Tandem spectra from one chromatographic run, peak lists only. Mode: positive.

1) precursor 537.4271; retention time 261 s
537.4269 (100), 59.0632 (25), 460.3090 (5), 479.3880 (4), 59.0771 (4), 519.3607 (3), 195.0353 (3), 493.2715 (2), 477.2223 (2), 282.0454 (2), 281.0449 (2), 479.4174 (2), 200.0420 (2), 195.0269 (1)

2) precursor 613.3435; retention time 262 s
195.0356 (100), 613.3452 (15), 116.9694 (11), 578.4573 (8), 595.4631 (6), 134.9779 (4), 293.2093 (4), 367.2457 (3), 572.3068 (3), 555.1666 (3), 509.0407 (3)

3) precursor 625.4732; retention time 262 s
625.4700 (100), 59.0631 (21), 195.0358 (5), 237.0812 (4), 607.4406 (3), 59.0843 (2), 565.2781 (2), 565.3207 (2), 543.2531 (2), 197.1390 (2), 277.1905 (1), 360.3257 (1), 219.1337 (1)

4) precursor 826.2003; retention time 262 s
826.2008 (100), 632.1707 (92), 616.1766 (12), 808.5825 (10), 641.5150 (8), 808.1953 (7), 184.0730 (6), 685.5391 (4), 809.6142 (3)

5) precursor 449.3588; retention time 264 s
59.0634 (100), 431.3801 (28), 407.3568 (22), 389.3392 (15), 379.3598 (13), 431.3523 (10), 403.3759 (6), 195.0329 (5), 431.4033 (5), 413.3457 (4), 116.9679 (4), 125.0632 (3)

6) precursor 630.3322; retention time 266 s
570.3174 (100), 630.3378 (66), 589.4014 (44), 293.0027 (39), 232.9834 (28), 195.0358 (24), 612.4823 (9), 196.0412 (5), 357.0714 (4), 250.9901 (4), 116.9686 (3)

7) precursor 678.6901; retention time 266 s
678.6868 (100), 339.3444 (86), 340.3489 (83), 619.1844 (34), 338.3433 (31), 341.3529 (30), 618.1842 (23), 322.3218 (13), 323.3229 (12), 304.3106 (9), 341.0939 (8), 617.1771 (7), 661.4600 (7), 580.5405 (4), 338.3697 (4), 303.3018 (4), 617.2089 (4), 558.1682 (4)

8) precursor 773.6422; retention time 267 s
436.3101 (100), 773.6449 (64), 184.0738 (30), 376.2895 (12), 185.0770 (5), 419.3091 (3)

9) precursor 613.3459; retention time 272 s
195.0362 (100), 613.3471 (22), 116.9678 (8), 145.1046 (4), 134.9769 (4)

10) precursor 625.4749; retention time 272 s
625.4709 (100), 431.3529 (36), 59.0637 (31), 195.0370 (18), 237.0847 (7), 167.0710 (5), 431.1121 (5), 565.2994 (4), 563.3257 (3), 269.1919 (3), 116.9677 (2), 607.4185 (2), 372.0587 (2), 157.0982 (2), 431.3776 (1), 409.2801 (1), 159.1158 (1), 565.4024 (1)

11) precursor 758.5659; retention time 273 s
758.5648 (100), 740.5596 (59), 184.0738 (26), 371.0545 (7), 617.5098 (4), 599.5029 (3), 565.0847 (2), 714.8987 (2)

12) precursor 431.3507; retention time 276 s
431.3524 (100), 237.0835 (55), 195.0362 (40), 167.0704 (18), 116.9691 (12), 414.3509 (5), 175.0757 (3), 207.1013 (3), 134.9799 (3), 413.3785 (3), 151.0760 (2), 181.0854 (2), 413.3440 (2)

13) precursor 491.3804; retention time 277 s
491.3803 (100), 59.0644 (49), 431.3529 (41), 433.3631 (16), 167.0704 (11), 195.0381 (7), 474.3211 (7), 431.3940 (6), 100.1151 (5), 413.3816 (5), 432.3560 (4), 116.9677 (4), 433.3011 (4), 408.2317 (3), 395.3685 (3), 326.9713 (3), 431.1235 (3), 413.3615 (3)

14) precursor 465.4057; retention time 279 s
59.0635 (100), 407.3521 (37), 447.3751 (34), 195.0340 (21), 432.3691 (19), 419.3150 (19), 257.0345 (12), 447.4144 (11), 429.3743 (11), 429.4041 (11), 423.3415 (11), 420.3127 (11), 271.2069 (9), 166.0611 (8), 447.3502 (8), 432.3022 (8), 432.3425 (8), 430.3795 (8)

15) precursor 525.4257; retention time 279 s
525.4264 (100), 59.0633 (38), 465.3374 (15), 490.3969 (11), 439.1490 (4), 430.3781 (4), 465.2787 (3), 448.1202 (3), 448.3622 (3), 165.0900 (1)

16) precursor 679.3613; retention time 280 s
619.1864 (100), 679.3668 (62), 618.1782 (19), 485.3747 (5), 617.1816 (4), 485.1253 (4), 217.0187 (4), 560.1580 (4)

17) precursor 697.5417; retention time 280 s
697.5317 (100), 638.1603 (68), 594.1688 (13), 521.1365 (10), 656.1722 (9), 59.0641 (7), 637.1725 (4), 639.5054 (2), 520.1556 (2)

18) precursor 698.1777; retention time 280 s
638.1591 (100), 698.1791 (40), 594.1702 (17), 521.1390 (11), 656.1736 (9)

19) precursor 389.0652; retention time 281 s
195.0362 (100), 116.9685 (33), 371.0548 (18), 389.0651 (6), 134.9782 (5)

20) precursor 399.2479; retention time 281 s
399.2511 (100), 299.1645 (35), 199.0731 (22), 116.9698 (22), 338.9687 (20), 256.9629 (17), 175.0164 (17), 195.0394 (15), 59.0629 (11), 339.2370 (9), 232.9861 (7), 111.0412 (6), 382.3349 (5), 381.3406 (5), 341.2535 (5), 339.0421 (5), 364.3268 (3), 134.9775 (3)

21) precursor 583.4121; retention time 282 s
195.0354 (100), 371.0545 (93), 583.4120 (91), 389.0651 (42), 565.0794 (19), 116.9689 (13), 329.0059 (12), 467.3464 (8), 503.3562 (7), 255.2103 (6), 565.4082 (6), 548.4052 (5), 539.4151 (5), 59.0648 (5), 431.3266 (4), 353.0468 (4), 566.4108 (4), 133.1035 (3)

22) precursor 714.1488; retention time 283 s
654.1256 (100), 714.1486 (76), 672.1355 (15), 610.1390 (4), 592.1786 (4)

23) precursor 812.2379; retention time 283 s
618.1818 (100), 617.1787 (36), 616.1767 (8), 618.0073 (5)

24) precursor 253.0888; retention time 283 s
195.0365 (100), 116.9686 (86), 59.0642 (49), 253.0898 (9), 134.9789 (7), 114.9532 (3), 88.9384 (3), 152.9891 (3)

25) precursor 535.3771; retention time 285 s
535.3800 (100), 275.1283 (54), 409.2744 (15), 467.3161 (14), 257.1173 (9), 229.1212 (8), 517.3632 (7), 479.3100 (6), 331.1919 (6), 217.0857 (6), 135.1162 (5), 195.0359 (4), 273.1437 (3), 59.0662 (3), 285.1438 (2), 338.3400 (2), 370.0100 (2)

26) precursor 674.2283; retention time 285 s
616.1774 (100), 614.1815 (42), 674.2296 (20), 557.1607 (3)

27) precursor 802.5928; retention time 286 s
802.5936 (100), 784.5838 (59), 184.0728 (15), 766.5433 (4), 617.5145 (3), 684.4439 (2)

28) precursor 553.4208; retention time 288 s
553.4183 (100), 59.0643 (43), 535.5146 (10), 59.0785 (8), 535.4069 (6), 535.4183 (3), 493.2492 (3), 493.3166 (3), 195.0351 (3), 298.3114 (3), 237.1140 (2), 211.1489 (2), 452.3788 (2), 285.0438 (2), 253.1989 (2), 170.1121 (1)

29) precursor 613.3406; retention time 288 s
195.0362 (100), 613.3439 (35), 116.9697 (10), 455.3507 (10), 419.3560 (4)

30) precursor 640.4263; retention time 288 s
195.0364 (100), 640.4296 (53), 165.0911 (24), 429.3724 (24), 116.9687 (7), 623.4058 (5), 446.3966 (4)

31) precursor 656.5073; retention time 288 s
656.5129 (100), 467.3740 (48), 383.2446 (43), 195.0366 (16), 462.3942 (12), 616.1781 (9), 615.1793 (6), 444.3886 (4), 155.1050 (4), 638.1622 (3), 591.3689 (3), 116.9691 (2), 165.0907 (2), 654.4649 (2), 621.5129 (2), 109.1051 (2), 596.2677 (2), 557.1664 (2)

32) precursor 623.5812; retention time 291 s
623.5842 (100), 286.2502 (21), 59.0641 (16), 547.5195 (15), 337.2748 (7), 563.3553 (6), 195.0360 (3), 545.3524 (2), 210.1862 (2), 563.2760 (2), 545.2827 (1), 605.4741 (1), 588.4788 (1), 530.4912 (1), 227.2124 (1), 606.4474 (1), 485.3260 (1), 565.3978 (1)

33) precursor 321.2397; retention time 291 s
238.1723 (100), 116.9674 (89), 321.2397 (80), 238.1313 (62), 238.1527 (58), 165.0899 (45), 149.0996 (43), 196.0332 (42), 178.0860 (40), 151.0848 (37), 177.0899 (36), 239.0040 (31), 59.0631 (31), 84.0834 (27), 200.9747 (25), 145.1029 (24), 237.0964 (23), 195.0352 (21)

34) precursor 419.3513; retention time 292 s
419.3515 (100), 149.0236 (68), 275.1649 (20), 71.0882 (18), 153.0544 (16), 127.1485 (15), 85.1029 (13), 57.0730 (9), 293.1760 (7), 125.0594 (6)

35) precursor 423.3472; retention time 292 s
423.3446 (100), 165.0909 (27), 177.0908 (23), 405.3360 (20), 151.0755 (18), 373.3112 (18), 391.3212 (16), 191.1069 (9), 265.1789 (9), 179.1065 (9), 279.1960 (9), 293.2106 (8), 321.2433 (8), 307.2267 (8), 355.3012 (8), 205.1230 (7), 57.0732 (7), 163.0755 (6)

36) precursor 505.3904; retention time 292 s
505.3904 (100), 445.3687 (50), 403.3567 (32), 445.3082 (30), 417.3713 (15), 427.3582 (11), 165.0904 (11), 447.4087 (9), 399.3651 (7), 463.3415 (7), 59.0646 (5), 487.3861 (5), 137.0592 (4), 177.0947 (4), 385.3497 (4), 167.0702 (4), 347.2595 (3), 428.3584 (3)

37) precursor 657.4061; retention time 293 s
195.0358 (100), 616.1779 (96), 657.4102 (38), 116.9685 (6), 468.3740 (5), 557.1557 (4)

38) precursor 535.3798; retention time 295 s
535.3768 (100), 275.1277 (68), 409.2748 (18), 467.3190 (9), 257.1172 (8), 343.1910 (7), 479.3169 (6), 217.0859 (6), 273.1495 (6), 517.3426 (4), 195.0356 (3), 219.1017 (3), 229.1266 (3), 463.3156 (3)

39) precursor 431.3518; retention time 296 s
431.3527 (100), 167.0702 (28), 237.0832 (22), 195.0358 (18), 116.9688 (6), 207.1023 (3), 165.0892 (3), 175.0751 (3), 166.0971 (2), 413.3406 (2), 193.0847 (2), 151.0761 (2), 203.1085 (2), 189.0903 (2), 235.1315 (2), 177.0910 (1), 237.1324 (1), 167.0971 (1)

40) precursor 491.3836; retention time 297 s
491.3844 (100), 59.0639 (73), 433.3585 (14), 432.3499 (9), 473.4175 (5), 195.0482 (4), 431.3477 (4), 195.0349 (4), 165.0901 (3), 450.3564 (3), 239.0871 (3)

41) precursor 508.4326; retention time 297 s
445.3629 (100), 195.0361 (91), 448.9958 (84), 314.3382 (28), 455.2064 (22), 116.9681 (17), 137.0663 (12), 403.3647 (11), 95.0850 (5)

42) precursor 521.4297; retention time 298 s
521.4313 (100), 59.0637 (54), 461.3578 (3), 445.3691 (2), 195.0364 (2), 281.0519 (2), 419.3458 (2)

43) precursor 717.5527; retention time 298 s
717.5552 (100), 616.1749 (22), 184.0731 (19), 468.3757 (7), 383.2494 (5), 658.4438 (4), 715.2769 (3), 384.2473 (3), 682.5316 (3), 618.1904 (2), 617.1912 (2), 699.5305 (2), 687.3077 (2), 682.5516 (1), 507.2970 (1), 467.3689 (1), 700.4934 (1), 698.5385 (1)

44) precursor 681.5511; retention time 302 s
681.5518 (100), 622.4787 (25), 498.4855 (12), 468.4736 (3), 474.4673 (1), 59.0645 (1), 664.4538 (1), 467.3728 (1), 492.4765 (1), 195.0351 (1)

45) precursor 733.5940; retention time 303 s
616.1763 (100), 675.5437 (88), 184.0732 (42), 674.2285 (17), 638.1549 (11), 615.1838 (9), 592.4966 (4), 673.2384 (4), 594.1697 (3), 715.5046 (3)

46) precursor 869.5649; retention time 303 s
675.5444 (100), 869.5776 (69), 184.0728 (25), 809.4605 (11)

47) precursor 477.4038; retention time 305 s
419.3520 (100), 59.0639 (47), 153.0545 (26), 417.3344 (4)

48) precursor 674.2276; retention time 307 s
616.1774 (100), 614.1808 (27), 674.2299 (21), 557.1645 (4)

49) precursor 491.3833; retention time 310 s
491.3877 (100), 59.0642 (77), 165.0904 (27), 166.0939 (12), 433.3602 (9), 195.0346 (5), 432.3558 (5), 430.3734 (5), 473.4228 (4), 419.2516 (2)

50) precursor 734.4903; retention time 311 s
616.1768 (100), 674.2299 (17), 549.4875 (11), 734.4996 (7)

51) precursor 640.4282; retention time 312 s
195.0361 (100), 640.4291 (57), 165.0914 (25), 429.3750 (23), 605.4774 (11), 116.9678 (8), 623.4034 (5), 446.4009 (4), 313.2736 (4), 293.2112 (4), 623.4874 (3), 367.2499 (3)

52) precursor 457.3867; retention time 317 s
439.3794 (100), 457.3818 (69), 257.2108 (42), 428.3866 (34), 285.2422 (30), 229.1795 (17), 164.1070 (13), 418.7060 (11), 59.0639 (10), 203.1406 (9), 188.1052 (9), 187.1073 (5), 293.0343 (4), 57.0727 (4), 59.0700 (3)

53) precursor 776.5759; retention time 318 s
776.5795 (100), 184.0735 (16), 575.5013 (9), 717.4490 (4), 593.4533 (3), 758.5604 (2), 758.5927 (2), 571.4716 (1), 616.1682 (1), 429.3681 (1), 774.1168 (1), 774.1469 (1), 774.1724 (1), 759.5464 (1), 496.3428 (1), 355.0699 (1), 745.8771 (1), 672.2524 (1)

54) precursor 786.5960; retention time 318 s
786.5926 (100), 601.5141 (47), 184.0742 (13), 768.5897 (8), 645.5417 (5), 600.5134 (4), 599.5110 (4), 768.5627 (2), 728.5220 (2), 429.3757 (2), 645.4890 (2), 313.2685 (1)

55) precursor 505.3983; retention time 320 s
505.3914 (100), 59.0638 (31), 445.3729 (16), 447.3906 (11), 167.0700 (9), 487.3814 (7), 427.3562 (7), 209.0804 (6), 165.0900 (6), 432.3621 (3), 457.3717 (3), 446.3679 (3), 463.3746 (3), 205.1208 (3), 428.3594 (3), 179.0712 (2), 137.0596 (2), 488.4139 (2)

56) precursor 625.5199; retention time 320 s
625.5186 (100), 195.0361 (22), 339.2899 (17), 116.9689 (2), 203.1790 (2), 265.2534 (2), 393.3010 (1), 431.3544 (1), 269.2267 (1), 119.0865 (1), 121.1021 (1), 623.5499 (1), 135.1172 (1), 133.1012 (1), 95.0867 (1)

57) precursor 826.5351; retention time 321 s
826.5403 (100), 808.5814 (13), 767.4639 (10), 643.4671 (10), 184.0734 (10), 632.1696 (4), 823.9048 (2), 767.5082 (2), 616.1840 (1), 633.1864 (1), 766.5815 (1), 791.6167 (1), 804.5524 (1), 587.4456 (1), 146.9813 (1), 717.4317 (1), 699.9949 (1), 685.5357 (1)

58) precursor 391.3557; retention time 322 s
149.0237 (100), 167.0341 (12), 391.3574 (5), 279.1595 (5)

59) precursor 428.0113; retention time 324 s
165.0905 (100), 166.0930 (39), 186.1211 (23), 191.1060 (19), 205.1264 (17), 411.3320 (16), 185.1182 (15), 164.0839 (12), 411.1618 (11), 178.0929 (9), 233.1545 (8), 140.1187 (7), 411.3777 (7), 151.0776 (7), 145.0989 (6), 203.1248 (6), 307.9348 (6), 189.0935 (6)

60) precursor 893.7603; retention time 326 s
429.3734 (100), 893.7623 (30), 165.0913 (24), 430.3762 (18), 184.0728 (11), 447.3932 (10), 166.0934 (6), 446.4001 (6), 616.5320 (4), 616.1748 (4), 463.3992 (3)

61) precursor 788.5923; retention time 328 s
730.5391 (100), 603.5264 (31), 788.5876 (22), 184.0738 (16), 602.5228 (6), 601.5208 (4)

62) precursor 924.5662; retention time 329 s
730.5386 (100), 924.5667 (32), 184.0737 (11)

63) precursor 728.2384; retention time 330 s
184.0734 (100), 185.0777 (16), 632.1727 (10), 616.1789 (10), 669.4510 (7), 728.2440 (7), 429.3720 (4), 710.5797 (4), 668.1671 (3)

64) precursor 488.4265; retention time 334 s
453.3949 (100), 428.3643 (92), 430.3800 (78), 488.4276 (56), 429.3739 (54), 165.0906 (44), 299.2608 (43), 446.3724 (42), 229.1803 (31), 327.2580 (26), 166.0956 (20), 257.2098 (20), 429.3981 (19), 203.1048 (18), 177.0924 (17), 471.4062 (15), 410.3494 (14), 204.1137 (13)

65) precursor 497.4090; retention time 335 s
497.4118 (100), 165.0911 (41), 69.0480 (17), 429.3701 (10), 420.3549 (3), 437.3327 (2), 480.3734 (2), 462.3645 (2), 247.1619 (1), 59.0650 (1)

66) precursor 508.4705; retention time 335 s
490.4602 (100), 262.2529 (77), 508.4766 (26), 280.2627 (11), 472.4471 (8), 491.4048 (6), 460.4510 (6), 467.3518 (5), 168.0744 (5), 236.2397 (4), 250.2553 (4), 264.2670 (3), 165.0928 (3), 450.9809 (3), 448.9880 (3)

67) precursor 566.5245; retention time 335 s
490.3961 (100), 59.0640 (65), 430.3773 (28), 489.3948 (18), 429.3712 (12), 566.5232 (11), 506.4366 (6), 177.0912 (5), 488.4266 (4), 60.0659 (3)

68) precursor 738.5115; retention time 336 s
597.4865 (100), 184.0742 (51), 679.4858 (9), 555.4944 (6), 703.5718 (6), 678.2024 (3), 551.5002 (3)

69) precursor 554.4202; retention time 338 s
554.4197 (100), 429.3720 (18), 526.4236 (13), 371.1034 (5), 508.3765 (5), 480.3846 (3), 355.0667 (3), 326.2093 (2), 382.2403 (2), 424.3069 (2), 536.4009 (2), 469.3559 (2), 368.2302 (2), 452.3929 (2), 165.0908 (2), 197.1319 (2), 216.1047 (2), 260.1278 (1)

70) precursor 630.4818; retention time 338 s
630.4818 (100), 59.0635 (30), 505.4432 (10), 429.3730 (6), 165.0919 (3), 469.3589 (2), 511.4044 (2), 612.4020 (2), 313.2747 (1), 469.3771 (1), 371.0990 (1), 202.1148 (1)

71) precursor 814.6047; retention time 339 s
756.5560 (100), 814.6068 (21), 184.0737 (15)

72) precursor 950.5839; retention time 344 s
756.5556 (100), 950.5865 (27), 184.0739 (11)

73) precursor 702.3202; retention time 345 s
184.0749 (100), 308.2911 (10), 616.1821 (9), 685.5019 (5), 429.0942 (5), 667.5485 (5), 195.0365 (5), 508.3674 (4), 280.2636 (4), 520.5175 (3)

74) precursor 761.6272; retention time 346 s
703.5746 (100), 184.0743 (28), 761.6216 (18), 576.5062 (3)

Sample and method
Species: Homo sapiens
Material: white subcutaneous adipose tissue
Method: QTOF positive mode
Project: Metabolomics Workbench ST000662 - GNPS - Lipidomics of hormone-sensitive lipase variants
